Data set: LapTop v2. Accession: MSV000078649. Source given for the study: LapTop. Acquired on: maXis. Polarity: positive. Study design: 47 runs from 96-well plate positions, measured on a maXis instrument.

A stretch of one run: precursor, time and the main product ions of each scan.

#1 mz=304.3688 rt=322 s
	91.0732 [100]
	194.1217 [40]
	175.0693 [38]
	125.1352 [36]
	179.0170 [34]
	119.1099 [31]
	217.1220 [31]
	104.0731 [30]
	190.1250 [30]
	211.1508 [30]

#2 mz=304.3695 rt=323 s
	304.3698 [100]
	91.0760 [73]
	122.1394 [23]
	231.1939 [23]
	243.1958 [23]
	149.0856 [22]
	160.1294 [22]
	76.9090 [22]
	173.1081 [21]
	121.1305 [21]

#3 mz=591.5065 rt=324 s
	591.5128 [100]
	589.5068 [40]
	401.3218 [37]
	589.5413 [26]
	167.1297 [19]
	227.1846 [17]
	433.3529 [17]
	193.1677 [14]
	246.2092 [14]
	289.2472 [14]

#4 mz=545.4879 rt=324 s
	545.4818 [100]
	543.4577 [31]
	429.3550 [23]
	503.4499 [19]
	345.2855 [18]
	107.1129 [17]
	317.2487 [17]
	403.3418 [17]
	527.4609 [17]
	261.2125 [16]

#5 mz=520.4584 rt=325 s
	184.1124 [100]
	125.0263 [29]
	104.1297 [27]
	185.1162 [13]
	518.4423 [12]
	502.4349 [11]
	166.0961 [10]
	518.4073 [7]
	109.1234 [7]
	121.1259 [6]

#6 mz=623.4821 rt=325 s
	621.5336 [100]
	211.1396 [73]
	435.3250 [68]
	139.0674 [61]
	437.3074 [60]
	436.3334 [55]
	620.4377 [52]
	185.1343 [47]
	337.1796 [47]
	173.1296 [46]

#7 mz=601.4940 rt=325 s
	601.5010 [100]
	125.1219 [82]
	413.3466 [75]
	599.4813 [67]
	227.1771 [65]
	171.1400 [63]
	397.3036 [52]
	598.4951 [38]
	137.1208 [37]
	126.1241 [33]

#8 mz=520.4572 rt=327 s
	184.1187 [100]
	517.4464 [51]
	107.1143 [49]
	518.4429 [37]
	185.1234 [35]
	104.1348 [31]
	105.0965 [28]
	217.1735 [27]
	520.4638 [25]
	265.2045 [24]

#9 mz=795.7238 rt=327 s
	793.6534 [100]
	793.6193 [61]
	283.2142 [56]
	331.2525 [53]
	253.2108 [52]
	311.2437 [50]
	163.1497 [48]
	225.1669 [46]
	149.1332 [44]
	227.1838 [43]

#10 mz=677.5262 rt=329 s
	675.5320 [100]
	515.4156 [96]
	674.5197 [83]
	517.4158 [79]
	197.1706 [74]
	291.2164 [68]
	145.1297 [67]
	419.3150 [64]
	433.3595 [61]
	673.6013 [60]

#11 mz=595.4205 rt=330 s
	593.4573 [100]
	313.3331 [88]
	265.0590 [59]
	415.3008 [46]
	592.5147 [36]
	161.1332 [33]
	353.2669 [32]
	434.3273 [31]
	592.4712 [28]
	275.1817 [27]

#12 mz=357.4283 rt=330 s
	296.3511 [100]
	297.3540 [22]
	295.2895 [14]
	122.9641 [13]
	105.0935 [12]
	117.0952 [12]
	203.0769 [12]
	176.1463 [11]
	95.1054 [11]
	165.1897 [11]

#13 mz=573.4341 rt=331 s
	313.3341 [100]
	314.3378 [26]
	99.0037 [21]
	155.0415 [20]
	403.2860 [17]
	542.9777 [14]
	155.1140 [14]
	477.3391 [13]
	241.1932 [13]
	571.4756 [13]

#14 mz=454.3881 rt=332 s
	451.3691 [100]
	215.1175 [73]
	452.3870 [52]
	163.1373 [49]
	264.2092 [43]
	255.2047 [38]
	337.2524 [38]
	125.0107 [38]
	451.3193 [38]
	452.3448 [35]

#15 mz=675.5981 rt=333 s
	145.1219 [100]
	673.5071 [83]
	487.3748 [81]
	273.2268 [80]
	267.2045 [76]
	363.2749 [71]
	369.2942 [71]
	99.0559 [63]
	161.1581 [63]
	209.1465 [63]

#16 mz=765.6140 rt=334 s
	351.2582 [100]
	763.5670 [82]
	577.4080 [79]
	763.5172 [73]
	227.1592 [70]
	211.1231 [56]
	579.4282 [54]
	101.0710 [43]
	575.3840 [43]
	435.3247 [39]

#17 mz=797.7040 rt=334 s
	795.6044 [100]
	397.2763 [81]
	794.5818 [67]
	275.2260 [63]
	342.2508 [63]
	171.1255 [62]
	463.3334 [62]
	227.1587 [61]
	776.5493 [60]
	153.1107 [59]

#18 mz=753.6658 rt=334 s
	751.5307 [100]
	565.4138 [63]
	267.1964 [61]
	95.0597 [50]
	750.5294 [49]
	191.1299 [46]
	213.1951 [46]
	173.1209 [44]
	171.1221 [40]
	565.3746 [39]

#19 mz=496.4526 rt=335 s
	184.1124 [100]
	125.0268 [21]
	104.1286 [15]
	166.0971 [12]
	496.4456 [11]
	185.1148 [8]
	99.0040 [5]
	478.4308 [4]
	259.1715 [4]
	479.4354 [3]

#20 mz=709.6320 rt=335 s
	707.6166 [100]
	707.5540 [78]
	121.1266 [34]
	707.5658 [34]
	167.1431 [30]
	445.3615 [29]
	169.1571 [29]
	459.3882 [29]
	227.1878 [26]
	155.1433 [25]

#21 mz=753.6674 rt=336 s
	751.6025 [100]
	751.6152 [62]
	565.4083 [57]
	437.3098 [55]
	532.3642 [53]
	467.3313 [52]
	277.2730 [51]
	750.5729 [50]
	131.1149 [44]
	211.1397 [42]

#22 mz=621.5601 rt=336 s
	619.5555 [100]
	333.2921 [82]
	335.2829 [72]
	618.5338 [49]
	277.2536 [47]
	144.1216 [45]
	324.2489 [45]
	351.3158 [43]
	393.3145 [39]
	417.3718 [39]

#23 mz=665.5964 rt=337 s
	663.6021 [100]
	135.1551 [55]
	107.1154 [43]
	165.1777 [40]
	493.4631 [39]
	349.3018 [38]
	333.2669 [37]
	603.5319 [37]
	184.1169 [36]
	662.6432 [36]

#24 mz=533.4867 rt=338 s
	531.4948 [100]
	227.2310 [20]
	267.2170 [19]
	218.1653 [18]
	261.1756 [18]
	375.3269 [17]
	321.2445 [17]
	414.3744 [16]
	165.0937 [15]
	266.1761 [14]

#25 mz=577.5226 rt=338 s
	575.4683 [100]
	361.2923 [72]
	379.2940 [64]
	135.1165 [49]
	575.5271 [46]
	331.2754 [45]
	265.2069 [44]
	165.1254 [38]
	574.4933 [35]
	435.3819 [34]

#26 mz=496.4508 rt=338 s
	184.1185 [100]
	125.0324 [34]
	104.1326 [28]
	496.4497 [20]
	181.0670 [14]
	185.1250 [12]
	121.1252 [12]
	186.1234 [12]
	166.1026 [11]
	343.2639 [10]

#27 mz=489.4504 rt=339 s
	489.4455 [100]
	105.0927 [8]
	487.4165 [8]
	349.2717 [8]
	120.0663 [7]
	161.1717 [7]
	481.8586 [6]
	117.0946 [6]
	128.0922 [6]
	445.3211 [6]

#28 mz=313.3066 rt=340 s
	105.0615 [100]
	295.2862 [88]
	108.1159 [85]
	124.8307 [83]
	161.1754 [83]
	111.0407 [82]
	182.1427 [82]
	199.1545 [80]
	228.1115 [77]
	152.9688 [75]

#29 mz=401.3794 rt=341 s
	283.3326 [100]
	216.0800 [44]
	239.1754 [41]
	267.3111 [39]
	109.1315 [38]
	195.1507 [38]
	267.1811 [38]
	371.1182 [38]
	133.0425 [37]
	177.1716 [37]

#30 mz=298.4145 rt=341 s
	104.1294 [100]
	149.1705 [93]
	179.1278 [91]
	119.1163 [84]
	188.7994 [84]
	203.1568 [84]
	177.1319 [81]
	261.1788 [79]
	293.1849 [79]
	166.9909 [74]

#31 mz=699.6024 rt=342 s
	699.5928 [100]
	511.4542 [9]
	697.5735 [8]
	512.4479 [4]
	111.1024 [4]
	696.5670 [4]
	682.5765 [4]
	681.5775 [3]
	359.3398 [3]
	209.2035 [3]

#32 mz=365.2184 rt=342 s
	365.2130 [100]
	189.1670 [16]
	193.1952 [16]
	183.1465 [14]
	309.3224 [14]
	304.2510 [14]
	201.1785 [14]
	145.1293 [14]
	192.1297 [14]
	177.1598 [13]

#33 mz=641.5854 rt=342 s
	639.5237 [100]
	623.5650 [83]
	197.1452 [72]
	105.0940 [70]
	173.1326 [67]
	143.1177 [64]
	229.2073 [63]
	213.1775 [58]
	281.2128 [58]
	624.5719 [58]

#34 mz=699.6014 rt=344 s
	361.2522 [100]
	365.1928 [91]
	106.8554 [77]
	163.1041 [75]
	181.1489 [68]
	171.1272 [60]
	356.2831 [57]
	681.5250 [56]
	697.5360 [56]
	227.1679 [53]

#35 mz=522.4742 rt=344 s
	184.1015 [100]
	519.3992 [20]
	104.1312 [20]
	125.0200 [19]
	520.4493 [18]
	104.1184 [17]
	520.4134 [17]
	261.2193 [13]
	107.1035 [13]
	95.0812 [11]

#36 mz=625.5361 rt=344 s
	623.4639 [100]
	149.1186 [59]
	107.1002 [54]
	365.1870 [52]
	121.0794 [47]
	283.1912 [46]
	145.1196 [45]
	391.2625 [44]
	623.4208 [42]
	173.1190 [41]

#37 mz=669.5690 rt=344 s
	365.1924 [100]
	325.2775 [48]
	667.5062 [33]
	366.1913 [31]
	279.2216 [28]
	167.1335 [27]
	249.1638 [27]
	473.3619 [27]
	142.1027 [26]
	123.0947 [25]

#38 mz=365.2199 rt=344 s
	105.0510 [100]
	363.2836 [91]
	207.1495 [84]
	324.2357 [77]
	95.1035 [76]
	105.0839 [68]
	55.9415 [66]
	151.1432 [62]
	233.1624 [61]
	109.0862 [60]

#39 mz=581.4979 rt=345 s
	579.4525 [100]
	121.0902 [67]
	561.4197 [44]
	267.1767 [43]
	365.2014 [39]
	131.1148 [37]
	107.1274 [36]
	453.3335 [36]
	339.3138 [33]
	366.2042 [30]

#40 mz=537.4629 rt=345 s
	535.4319 [100]
	209.1175 [81]
	155.0974 [52]
	179.1707 [51]
	308.2771 [41]
	171.0928 [40]
	169.1572 [40]
	201.1149 [39]
	245.1177 [37]
	378.3242 [36]

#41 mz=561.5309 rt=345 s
	559.4300 [100]
	345.2660 [76]
	125.1181 [70]
	245.1805 [58]
	331.2443 [55]
	171.1427 [54]
	559.4647 [53]
	359.2808 [52]
	227.1732 [50]
	403.3216 [48]

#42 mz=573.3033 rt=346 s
	233.1193 [100]
	381.1570 [50]
	571.4438 [43]
	571.4738 [40]
	451.2023 [39]
	133.0874 [38]
	452.2137 [37]
	559.4003 [35]
	382.1717 [35]
	571.4584 [35]

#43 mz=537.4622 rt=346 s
	119.1051 [100]
	125.1150 [84]
	147.1396 [79]
	393.3341 [78]
	535.4110 [76]
	199.1261 [72]
	347.2769 [72]
	235.1688 [63]
	534.4292 [63]
	534.3879 [61]

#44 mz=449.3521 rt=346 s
	449.3584 [100]
	447.3470 [26]
	193.1151 [20]
	217.1251 [19]
	229.1665 [19]
	215.1225 [17]
	129.9109 [17]
	195.1340 [16]
	192.1629 [16]
	119.1041 [15]

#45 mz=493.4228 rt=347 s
	179.1414 [100]
	287.2630 [87]
	491.4073 [79]
	171.1405 [75]
	211.1771 [64]
	491.9020 [61]
	223.1319 [59]
	245.1779 [59]
	235.2267 [58]
	135.1092 [57]

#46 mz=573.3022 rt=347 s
	163.1051 [100]
	233.1223 [86]
	571.4239 [74]
	503.4193 [62]
	109.1228 [62]
	177.1259 [62]
	209.1432 [61]
	401.3133 [61]
	191.1436 [60]
	249.1954 [59]

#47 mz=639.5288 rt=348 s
	133.1211 [100]
	637.5414 [95]
	349.3315 [94]
	185.1354 [85]
	637.1765 [83]
	197.1636 [82]
	636.5150 [82]
	509.4159 [74]
	279.2220 [72]
	133.0901 [71]

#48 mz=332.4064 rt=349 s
	332.4037 [100]
	191.1567 [30]
	91.0749 [29]
	204.1099 [25]
	282.8055 [24]
	250.2796 [23]
	86.0823 [22]
	116.0856 [22]
	161.1659 [22]
	258.2001 [22]

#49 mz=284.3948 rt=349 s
	169.1512 [100]
	161.1407 [88]
	153.1491 [87]
	218.7860 [85]
	274.9583 [83]
	127.0996 [80]
	116.0899 [75]
	105.0972 [73]
	159.1498 [73]
	265.1872 [73]

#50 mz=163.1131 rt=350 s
	105.0512 [100]
	106.0555 [12]
	131.0690 [7]
	87.9527 [6]
	82.8951 [5]
	132.0795 [5]
	105.8694 [3]

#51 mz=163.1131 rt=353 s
	105.0517 [100]
	106.0544 [17]
	156.0936 [12]
	117.0884 [12]
	107.0554 [10]
	52.9719 [5]

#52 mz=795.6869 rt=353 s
	365.1950 [100]
	793.6604 [55]
	793.5977 [49]
	177.1576 [48]
	366.2018 [48]
	451.3639 [40]
	453.3935 [35]
	127.0726 [34]
	533.4050 [33]
	135.1366 [31]

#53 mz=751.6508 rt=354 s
	751.6499 [100]
	749.6186 [13]
	365.2192 [13]
	184.1153 [7]
	749.6684 [7]
	413.3568 [6]
	735.6262 [6]
	748.5996 [5]
	237.1693 [5]
	625.4645 [5]

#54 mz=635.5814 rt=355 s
	365.2185 [100]
	366.2208 [49]
	635.5843 [37]
	633.5623 [23]
	633.5223 [16]
	145.1316 [16]
	147.1137 [14]
	184.1169 [13]
	293.2416 [12]
	205.1746 [12]

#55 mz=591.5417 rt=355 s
	591.5438 [100]
	365.2226 [43]
	589.4884 [17]
	589.5112 [14]
	366.2187 [12]
	191.1982 [10]
	271.2491 [9]
	588.4957 [9]
	135.0488 [9]
	258.1882 [9]

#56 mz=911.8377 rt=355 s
	911.8310 [100]
	365.2137 [28]
	227.1794 [18]
	123.0672 [17]
	235.1783 [17]
	463.4001 [16]
	147.1539 [16]
	351.3129 [14]
	426.3585 [14]
	569.4973 [14]

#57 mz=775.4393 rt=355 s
	365.2198 [100]
	366.2209 [32]
	773.6742 [26]
	773.6069 [26]
	772.6737 [20]
	771.6655 [19]
	435.3683 [18]
	319.2581 [13]
	758.6123 [13]
	510.4543 [13]

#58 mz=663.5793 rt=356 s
	663.5871 [100]
	365.2210 [23]
	366.2281 [6]
	227.1832 [6]
	313.3481 [6]
	463.3692 [5]
	661.5938 [4]
	171.1428 [4]
	245.1950 [3]
	629.5638 [3]

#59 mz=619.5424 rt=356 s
	619.5498 [100]
	365.2265 [5]
	419.3201 [4]
	617.5034 [3]
	501.4292 [3]
	321.3110 [2]
	617.5667 [2]
	251.1808 [2]
	423.3181 [2]
	149.1293 [2]

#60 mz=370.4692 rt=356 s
	324.4043 [100]
	123.1442 [3]

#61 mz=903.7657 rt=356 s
	561.4739 [100]
	901.7681 [97]
	900.7329 [96]
	639.5040 [72]
	463.3819 [68]
	331.2529 [65]
	335.3081 [61]
	165.1380 [59]
	886.7272 [59]
	417.3573 [58]

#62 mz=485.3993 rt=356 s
	485.4052 [100]
	483.4789 [34]
	314.3544 [25]
	401.2633 [25]
	329.2790 [25]
	483.4369 [24]
	424.2965 [22]
	173.1349 [22]
	142.9738 [21]
	121.1325 [20]

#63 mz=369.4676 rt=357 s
	324.3859 [100]
	325.3879 [26]
	100.1308 [7]
	326.3925 [5]
	142.1872 [5]
	202.2158 [4]
	95.1012 [3]
	275.2934 [2]
	193.1137 [2]
	267.3170 [2]

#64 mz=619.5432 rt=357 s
	617.5390 [100]
	617.4808 [70]
	321.2960 [61]
	322.2953 [55]
	419.3015 [45]
	133.1233 [41]
	345.2562 [40]
	365.1974 [39]
	335.1818 [38]
	431.3718 [36]

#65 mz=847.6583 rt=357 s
	591.3358 [100]
	429.2556 [45]
	592.3384 [36]
	659.4808 [32]
	685.5316 [28]
	405.2097 [27]
	430.2520 [24]
	686.5380 [22]
	347.1567 [22]
	845.6652 [22]

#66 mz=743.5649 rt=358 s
	483.4921 [100]
	484.4975 [30]
	125.1283 [29]
	171.1457 [27]
	227.1852 [9]
	107.1115 [8]
	313.3543 [8]
	97.1262 [7]
	403.3810 [7]
	485.4993 [7]

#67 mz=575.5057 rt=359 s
	573.5446 [100]
	391.3038 [87]
	573.4904 [79]
	171.1478 [77]
	349.2769 [72]
	433.3617 [69]
	377.2860 [68]
	443.0508 [68]
	375.2942 [67]
	437.3930 [66]

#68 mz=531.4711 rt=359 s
	529.4879 [100]
	171.1461 [43]
	125.1283 [41]
	451.4144 [40]
	227.1840 [34]
	411.4108 [30]
	249.2074 [25]
	332.2655 [24]
	371.3374 [23]
	153.1298 [21]

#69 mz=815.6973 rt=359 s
	107.1105 [100]
	730.5951 [96]
	729.5824 [88]
	293.2093 [85]
	480.3789 [80]
	811.7223 [78]
	227.1847 [75]
	531.3929 [74]
	199.1405 [71]
	523.3978 [71]

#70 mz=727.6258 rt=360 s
	727.6199 [100]
	641.4921 [12]
	642.4800 [4]
	287.2083 [4]
	479.3545 [3]
	724.5859 [3]
	725.5970 [3]
	171.1014 [3]
	155.1045 [3]
	375.2798 [2]

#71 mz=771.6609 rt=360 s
	771.6556 [100]
	769.5915 [4]
	685.5213 [3]
	186.1270 [3]
	686.5277 [3]
	523.3815 [3]
	105.0901 [2]
	769.6307 [2]
	199.1358 [2]
	768.7100 [2]

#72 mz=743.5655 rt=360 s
	483.4760 [100]
	484.4761 [49]
	171.1378 [21]
	125.1236 [20]
	239.2868 [14]
	245.1996 [11]
	227.1784 [10]
	313.3459 [10]
	585.4964 [10]
	403.3710 [9]

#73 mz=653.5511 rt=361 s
	653.5441 [100]
	184.1148 [54]
	651.5515 [20]
	651.0729 [11]
	107.1115 [11]
	650.5765 [11]
	121.1251 [7]
	651.9841 [7]
	125.0281 [6]
	229.1924 [6]

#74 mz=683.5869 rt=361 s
	683.5834 [100]
	597.4564 [8]
	681.5649 [4]
	243.1744 [3]
	637.4852 [3]
	331.2448 [3]
	598.4568 [3]
	171.0984 [2]
	419.3163 [2]
	435.3155 [2]

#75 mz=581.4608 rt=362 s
	301.1859 [100]
	302.1902 [16]
	393.2797 [6]
	579.4008 [4]
	394.2812 [3]
	437.2787 [3]
	211.1300 [3]
	371.2997 [2]
	579.4648 [2]
	171.1328 [2]

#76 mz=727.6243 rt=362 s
	725.5556 [100]
	184.1000 [69]
	724.5484 [61]
	641.4419 [55]
	227.1621 [54]
	155.1156 [46]
	642.4406 [46]
	435.2918 [41]
	563.4327 [40]
	200.1336 [39]

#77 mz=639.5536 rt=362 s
	184.1012 [100]
	365.1876 [62]
	553.3776 [49]
	287.1864 [19]
	554.3851 [15]
	171.0893 [15]
	199.1207 [15]
	391.2453 [13]
	637.4460 [13]
	271.1926 [11]

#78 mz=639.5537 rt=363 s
	184.1066 [100]
	365.2006 [36]
	553.3999 [24]
	554.4051 [13]
	375.2643 [12]
	199.1296 [10]
	347.2296 [9]
	561.4991 [9]
	171.0944 [9]
	215.1290 [9]

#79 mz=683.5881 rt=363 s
	681.5451 [100]
	184.1083 [93]
	605.5274 [88]
	155.0935 [72]
	227.1666 [57]
	680.5463 [53]
	597.4371 [51]
	243.1646 [46]
	119.1099 [45]
	188.1376 [43]

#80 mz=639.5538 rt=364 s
	184.1218 [100]
	561.5433 [36]
	365.2276 [20]
	127.0699 [19]
	637.4854 [19]
	243.1829 [18]
	185.1237 [16]
	554.4481 [16]
	199.1490 [16]
	553.4397 [13]

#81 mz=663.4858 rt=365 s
	184.1214 [100]
	125.0317 [10]
	185.1252 [5]
	543.5303 [3]
	661.6124 [2]

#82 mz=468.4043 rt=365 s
	466.4356 [100]
	465.4428 [96]
	119.1211 [76]
	379.3209 [74]
	409.4124 [74]
	465.4283 [69]
	155.1482 [61]
	362.7885 [61]
	136.9572 [57]
	351.3016 [56]

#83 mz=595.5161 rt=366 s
	595.5096 [100]
	243.1750 [7]
	155.1052 [6]
	517.4918 [6]
	563.4807 [5]
	301.1991 [4]
	509.3748 [4]
	469.3372 [4]
	301.2215 [4]
	251.0953 [4]

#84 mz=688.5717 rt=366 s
	505.4527 [100]
	629.4777 [64]
	184.1128 [64]
	685.5741 [37]
	227.1770 [35]
	147.0126 [35]
	630.4824 [31]
	209.1573 [29]
	605.5615 [23]
	375.3253 [23]

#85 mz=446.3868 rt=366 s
	446.3817 [100]
	443.4146 [15]
	197.1729 [13]
	121.1275 [11]
	352.2632 [10]
	357.7147 [10]
	419.2667 [9]
	443.3732 [9]
	109.1292 [9]
	161.1321 [8]

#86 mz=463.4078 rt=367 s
	215.1139 [100]
	377.2361 [89]
	337.2080 [84]
	171.0831 [69]
	199.1190 [63]
	461.3641 [48]
	409.2523 [47]
	111.0575 [46]
	127.0497 [46]
	157.9892 [45]

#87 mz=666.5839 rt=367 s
	184.0960 [100]
	663.5450 [33]
	664.5487 [20]
	125.0155 [14]
	185.1024 [5]
	663.4099 [5]
	663.4707 [4]
	664.4506 [2]
	664.3973 [2]
	401.2752 [2]

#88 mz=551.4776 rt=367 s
	549.4297 [100]
	144.0969 [65]
	199.1208 [55]
	548.4238 [53]
	519.3926 [42]
	465.2904 [40]
	533.4152 [36]
	215.1196 [36]
	467.3095 [34]
	549.3593 [34]

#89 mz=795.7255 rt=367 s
	793.5366 [100]
	109.0777 [69]
	793.5955 [60]
	97.0744 [57]
	157.1231 [57]
	184.1192 [50]
	105.0818 [43]
	227.1607 [43]
	792.6229 [43]
	159.1386 [41]

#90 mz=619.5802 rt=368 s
	617.5215 [100]
	319.2786 [88]
	617.4678 [75]
	320.2827 [67]
	159.1439 [61]
	119.1060 [60]
	208.1815 [51]
	161.1290 [51]
	277.1872 [48]
	221.1768 [47]

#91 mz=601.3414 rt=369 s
	381.1592 [100]
	233.1166 [84]
	479.2465 [28]
	382.1667 [21]
	480.2551 [19]
	261.1568 [16]
	599.5151 [16]
	599.4324 [15]
	105.0513 [14]
	383.1655 [13]

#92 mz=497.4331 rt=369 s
	495.4250 [100]
	91.0659 [71]
	133.1070 [64]
	495.3837 [62]
	322.1548 [53]
	494.3979 [53]
	166.1185 [50]
	457.7917 [50]
	495.4618 [49]
	177.1434 [47]

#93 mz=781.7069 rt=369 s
	779.6268 [100]
	779.5930 [59]
	779.6145 [57]
	519.4624 [53]
	228.1655 [43]
	778.5937 [42]
	155.0974 [41]
	437.2860 [41]
	393.2787 [40]
	375.3203 [38]

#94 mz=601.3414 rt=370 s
	233.1420 [100]
	381.1985 [75]
	479.2998 [67]
	382.1950 [36]
	480.3056 [28]
	261.1820 [19]
	135.1545 [15]
	245.2086 [14]
	105.0617 [13]
	149.1000 [13]

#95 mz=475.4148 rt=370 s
	473.4734 [100]
	390.3158 [12]
	213.2462 [10]
	220.0870 [10]
	147.1559 [10]
	472.7668 [10]
	134.9627 [10]
	473.5467 [10]
	177.1591 [9]
	187.1670 [9]

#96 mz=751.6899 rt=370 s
	749.6413 [100]
	393.4021 [36]
	487.3983 [36]
	565.5200 [35]
	341.3028 [34]
	355.3439 [33]
	580.4930 [32]
	291.2357 [32]
	397.3247 [29]
	748.6752 [28]

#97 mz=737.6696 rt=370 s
	735.6476 [100]
	734.6138 [40]
	309.2558 [38]
	227.1898 [34]
	437.3952 [34]
	185.1094 [33]
	521.5092 [31]
	547.4668 [30]
	734.6841 [30]
	93.0943 [29]

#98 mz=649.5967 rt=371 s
	647.6349 [100]
	647.6184 [74]
	145.1579 [65]
	647.6285 [63]
	184.1302 [62]
	279.2377 [56]
	227.2099 [55]
	117.1092 [53]
	646.7039 [53]
	229.0575 [52]

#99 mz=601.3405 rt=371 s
	233.1525 [100]
	381.2130 [53]
	479.3213 [29]
	382.2158 [26]
	261.1943 [16]
	480.3124 [15]
	598.5709 [13]
	319.3180 [13]
	234.1587 [11]
	375.3232 [10]

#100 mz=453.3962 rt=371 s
	451.4415 [100]
	133.1270 [82]
	181.1594 [64]
	85.9898 [53]
	361.2124 [53]
	451.3929 [50]
	331.0033 [49]
	450.9167 [48]
	95.1162 [47]
	405.3895 [47]

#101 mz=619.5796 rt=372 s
	617.6199 [100]
	319.3236 [62]
	281.2848 [53]
	617.5623 [51]
	501.4978 [50]
	215.1529 [46]
	283.3536 [46]
	331.2889 [45]
	507.4441 [42]
	335.3324 [41]

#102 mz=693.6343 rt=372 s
	184.1324 [100]
	691.6598 [52]
	691.6095 [34]
	243.2002 [21]
	233.1904 [19]
	414.4286 [19]
	690.6678 [19]
	133.1413 [18]
	163.1590 [17]
	180.1703 [16]

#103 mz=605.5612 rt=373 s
	603.5604 [100]
	337.2082 [99]
	233.1642 [94]
	603.4024 [80]
	267.2437 [73]
	273.2525 [73]
	147.1527 [64]
	602.3824 [61]
	489.4126 [60]
	514.0264 [59]

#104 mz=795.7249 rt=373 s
	217.2302 [100]
	533.5405 [99]
	172.1665 [93]
	793.7175 [83]
	147.1599 [80]
	415.3555 [80]
	451.4231 [76]
	125.1292 [74]
	523.4432 [74]
	463.3648 [72]

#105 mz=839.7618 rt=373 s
	184.1293 [100]
	837.7944 [97]
	837.7515 [91]
	836.7427 [78]
	227.1964 [71]
	531.5410 [56]
	195.1915 [54]
	183.1524 [52]
	327.2404 [50]
	124.1301 [48]

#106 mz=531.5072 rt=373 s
	249.2242 [100]
	529.5134 [87]
	415.3991 [55]
	363.3107 [47]
	497.4645 [46]
	91.0829 [43]
	321.2780 [41]
	387.3585 [39]
	285.2354 [38]
	151.1772 [37]

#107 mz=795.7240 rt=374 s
	793.7108 [100]
	119.1131 [55]
	791.7094 [50]
	345.2975 [50]
	793.6697 [46]
	143.1284 [45]
	184.1208 [45]
	437.3149 [45]
	523.3834 [43]
	454.4513 [37]

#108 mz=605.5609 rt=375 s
	603.5311 [100]
	173.1403 [46]
	437.3482 [41]
	491.4166 [40]
	544.4789 [39]
	585.5118 [38]
	289.2754 [38]
	603.1343 [37]
	567.4700 [36]
	235.1992 [36]

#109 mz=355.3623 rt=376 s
	159.1544 [100]
	107.1090 [94]
	171.1743 [92]
	147.1471 [89]
	212.8658 [88]
	165.1582 [85]
	158.1024 [83]
	297.3521 [80]
	295.2435 [75]
	95.1102 [74]

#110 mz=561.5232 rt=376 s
	547.4473 [100]
	109.1246 [88]
	559.4707 [88]
	405.2989 [78]
	229.1574 [75]
	547.4955 [70]
	541.4715 [70]
	419.3034 [69]
	459.3256 [58]
	193.1579 [57]

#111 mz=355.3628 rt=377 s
	199.0431 [100]
	155.1380 [96]
	111.0815 [93]
	218.9457 [89]
	97.0788 [84]
	139.0992 [82]
	312.7679 [82]
	153.0521 [80]
	307.3579 [80]
	103.0680 [78]

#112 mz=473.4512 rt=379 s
	107.1085 [100]
	471.4232 [70]
	149.1311 [67]
	175.0235 [64]
	457.3714 [61]
	123.1444 [60]
	393.3927 [60]
	171.1540 [58]
	341.2673 [58]
	471.4563 [58]

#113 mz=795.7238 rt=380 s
	793.6486 [100]
	793.6051 [60]
	341.3222 [56]
	792.6635 [45]
	407.3625 [40]
	371.2170 [39]
	145.1185 [36]
	193.1508 [35]
	773.5999 [35]
	109.1191 [32]

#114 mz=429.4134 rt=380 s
	159.1444 [100]
	311.3420 [43]
	311.2415 [36]
	267.1362 [36]
	147.1039 [35]
	161.1691 [34]
	224.1944 [34]
	96.1086 [33]
	173.1631 [33]
	172.1146 [32]

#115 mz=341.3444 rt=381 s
	105.0477 [100]
	163.0934 [93]
	322.3260 [64]
	149.1108 [54]
	153.0508 [54]
	248.2136 [54]
	148.0782 [51]
	74.9114 [49]
	160.2029 [49]
	175.1811 [49]

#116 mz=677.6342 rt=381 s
	184.0988 [100]
	325.2506 [35]
	493.4077 [24]
	326.2553 [17]
	379.2743 [17]
	171.1342 [15]
	447.3620 [15]
	233.1240 [14]
	111.0980 [14]
	207.1695 [14]

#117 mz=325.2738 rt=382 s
	269.1868 [100]
	253.1411 [53]
	141.1705 [49]
	167.1002 [47]
	323.2387 [47]
	177.1886 [46]
	137.1195 [45]
	121.0519 [44]
	151.1095 [44]
	171.0642 [43]

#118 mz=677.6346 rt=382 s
	184.1060 [100]
	409.2485 [91]
	325.2576 [88]
	376.3145 [66]
	675.5359 [59]
	125.0222 [49]
	493.4298 [45]
	345.2419 [44]
	377.3218 [43]
	563.4678 [37]
